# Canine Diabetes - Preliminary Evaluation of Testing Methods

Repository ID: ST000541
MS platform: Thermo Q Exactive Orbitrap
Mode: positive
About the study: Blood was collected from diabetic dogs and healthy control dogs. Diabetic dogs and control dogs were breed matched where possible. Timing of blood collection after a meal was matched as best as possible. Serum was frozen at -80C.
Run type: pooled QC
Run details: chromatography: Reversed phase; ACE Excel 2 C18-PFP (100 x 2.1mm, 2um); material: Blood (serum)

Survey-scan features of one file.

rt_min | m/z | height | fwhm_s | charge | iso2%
12.53 | 398.2401 | 8.9e6 | 3 | 1 | 3
12.56 | 286.1428 | 4.9e6 | 4 | 1 | 2
12.69 | 242.1160 | 2.2e6 | 2 | 2 | -
12.69 | 467.2604 | 1.2e7 | 2 | 1 | 5
12.70 | 445.2785 | 1.9e7 | 2 | 1 | 5
12.70 | 462.3050 | 8.3e6 | 2 | 1 | 5
12.70 | 262.6294 | 2.5e6 | 2 | 2 | -
12.73 | 81.5204 | 5.2e6 | 17 | - | -
12.76 | 295.1895 | 7.3e6 | 2 | 1 | 2
12.95 | 299.2571 | 2.5e6 | 2 | 1 | 2
12.98 | 520.3388 | 2.3e6 | 2 | 1 | 8
13.01 | 81.5204 | 4.1e6 | 5 | - | -
13.07 | 81.5204 | 3.9e6 | 8 | - | -
13.12 | 544.3385 | 4.0e6 | 2 | 1 | 6
13.13 | 520.3386 | 1.4e7 | 3 | 1 | 6
13.13 | 279.6462 | 2.6e6 | 3 | 2 | -
13.19 | 183.0800 | 3.0e6 | 3 | 1 | -
13.24 | 110.0202 | 1.7e7 | 194 | - | -
13.24 | 81.5204 | 3.6e6 | 5 | - | -
13.32 | 81.5204 | 3.2e6 | 6 | - | -
13.38 | 496.3387 | 5.0e6 | 3 | 1 | 5
13.39 | 195.1011 | 1.6e7 | 2 | 1 | 1
13.43 | 111.5217 | 4.5e6 | 78 | - | -
13.56 | 496.3386 | 4.5e7 | 3 | 1 | 5
13.56 | 518.3205 | 3.2e6 | 3 | 1 | 5
13.56 | 297.1458 | 2.2e6 | 4 | - | -
13.59 | 399.2494 | 1.2e7 | 2 | 1 | 3
13.59 | 421.2313 | 4.4e6 | 2 | 1 | 3
13.63 | 81.5204 | 2.2e6 | 3 | - | -
13.67 | 111.5217 | 4.6e6 | 13 | - | -
13.67 | 81.5204 | 2.3e6 | 3 | - | -
13.69 | 109.5218 | 6.0e6 | 274 | - | -
13.69 | 111.5217 | 4.7e6 | 2 | - | -
13.72 | 111.5217 | 4.6e6 | 1 | - | -
13.75 | 522.3543 | 7.4e6 | 4 | 1 | 6
13.76 | 111.5217 | 4.8e6 | 5 | - | -
13.81 | 111.5216 | 4.7e6 | 1 | - | -
13.85 | 111.5217 | 4.7e6 | 3 | - | -
13.88 | 111.5217 | 4.8e6 | 2 | - | -
14.10 | 111.5217 | 5.2e6 | 14 | - | -
14.16 | 111.5217 | 5.1e6 | 4 | - | -
14.16 | 99.5122 | 2.7e6 | 247 | - | -
14.19 | 294.2056 | 2.5e6 | 2 | 1 | 2
14.19 | 221.1166 | 3.2e6 | 2 | 1 | 1
14.20 | 235.1686 | 3.1e6 | 2 | 1 | 2
14.25 | 111.5217 | 5.2e6 | 7 | - | -
14.40 | 91.5044 | 2.2e6 | 129 | - | -
14.50 | 111.5217 | 5.4e6 | 20 | - | -
14.64 | 111.5217 | 4.8e6 | 2 | - | -
14.66 | 524.3699 | 1.2e7 | 5 | 1 | 5
14.67 | 111.5217 | 4.8e6 | 1 | - | -
14.70 | 111.5217 | 4.9e6 | 1 | - | -
14.71 | 111.5216 | 4.7e6 | 1 | - | -
14.72 | 279.1583 | 5.2e6 | 2 | 1 | 2
14.73 | 111.5217 | 5.0e6 | 2 | - | -
14.74 | 330.3356 | 3.3e6 | 4 | 1 | 3
14.80 | 111.5217 | 5.0e6 | 4 | - | -
14.83 | 111.5217 | 5.0e6 | 4 | - | -
14.92 | 83.0603 | 2.7e7 | 9 | - | -
14.93 | 242.2835 | 2.9e8 | 5 | 1 | 1
15.11 | 111.5217 | 5.3e6 | 15 | - | -
15.15 | 111.5217 | 5.0e6 | 3 | - | -
15.21 | 111.5217 | 5.1e6 | 10 | - | -
15.44 | 111.5217 | 5.2e6 | 9 | - | -
15.54 | 111.5217 | 5.3e6 | 4 | - | -
15.60 | 111.5217 | 5.4e6 | 2 | - | -
15.64 | 111.5217 | 5.3e6 | 3 | - | -
15.67 | 554.1748 | 2.3e6 | 3 | 1 | 34
15.88 | 434.2286 | 6.0e6 | 95 | 1 | -
16.04 | 111.5217 | 5.7e6 | 26 | - | -
16.09 | 282.2782 | 2.5e6 | 3 | 1 | 2
16.29 | 111.5217 | 5.9e6 | 40 | - | -
16.67 | 91.5043 | 2.4e6 | 118 | - | -
16.76 | 112.0176 | 2.9e7 | 257 | - | -
16.76 | 90.5066 | 6.5e6 | 251 | - | -
16.76 | 111.5217 | 6.0e6 | 2 | - | -
16.77 | 113.0163 | 4.2e6 | 252 | - | -
16.77 | 111.0202 | 7.5e7 | 257 | - | -
16.80 | 111.5217 | 6.0e6 | 1 | - | -
16.80 | 112.5191 | 2.8e6 | 207 | - | -
16.81 | 131.5333 | 3.2e7 | 67 | - | -
16.81 | 132.5309 | 1.3e7 | 49 | - | -
16.81 | 111.5217 | 5.8e6 | 7 | - | -
16.81 | 132.0351 | 3.4e6 | 27 | - | -
16.83 | 338.3405 | 3.3e6 | 5 | 1 | -
16.86 | 186.9805 | 2.5e6 | 187 | 1 | 1
16.91 | 105.0422 | 3.8e6 | 21 | - | -
16.92 | 144.9818 | 6.8e6 | 49 | - | -
16.92 | 111.5217 | 5.4e6 | 1 | - | -
16.93 | 101.0709 | 9.8e6 | 25 | - | -
16.94 | 111.5217 | 5.4e6 | 5 | - | -
16.96 | 146.9799 | 3.1e6 | 38 | - | -
16.98 | 226.0113 | 2.6e6 | 29 | - | -
16.99 | 184.9851 | 6.5e6 | 194 | - | -
17.01 | 113.0707 | 3.8e7 | 3 | - | -
17.01 | 140.0814 | 1.4e7 | 3 | - | -
17.01 | 163.0973 | 2.8e6 | 7 | - | -
17.01 | 122.0711 | 2.2e6 | 5 | - | -
17.04 | 124.0867 | 3.5e7 | 4 | 1 | -
17.04 | 99.0551 | 2.6e7 | 4 | 1 | 1
17.04 | 125.0706 | 9.8e6 | 5 | 1 | -
17.04 | 121.0632 | 2.4e6 | 8 | 1 | -
17.04 | 95.0602 | 2.4e6 | 6 | 1 | 8
17.07 | 81.0447 | 2.6e7 | 9 | 1 | -
17.07 | 153.0892 | 7.0e6 | 5 | 1 | -
17.08 | 108.0680 | 3.4e7 | 8 | - | -
17.08 | 176.1051 | 2.4e7 | 7 | 1 | -
17.08 | 174.0895 | 1.5e7 | 6 | 1 | -
17.08 | 112.0629 | 8.3e6 | 7 | - | -
17.08 | 126.0659 | 7.1e6 | 6 | 1 | -
17.08 | 84.0555 | 6.2e6 | 6 | 1 | -
17.09 | 133.0632 | 9.1e6 | 7 | 1 | -
17.11 | 123.0788 | 3.6e7 | 10 | 1 | -
17.11 | 82.0524 | 3.8e6 | 10 | - | -
17.12 | 179.0921 | 2.0e7 | 9 | - | -
17.12 | 107.0603 | 1.6e7 | 7 | - | -
17.12 | 167.0922 | 1.2e7 | 6 | 1 | -
17.12 | 202.1080 | 5.6e6 | 7 | - | -
17.12 | 147.0787 | 2.6e6 | 6 | 1 | -
17.12 | 109.0714 | 2.4e6 | 8 | - | -
17.12 | 98.0473 | 3.5e6 | 8 | - | -
17.13 | 149.0818 | 3.1e7 | 9 | 1 | -
17.19 | 135.0787 | 3.6e7 | 10 | 1 | -
17.19 | 161.0817 | 3.1e7 | 9 | 1 | -
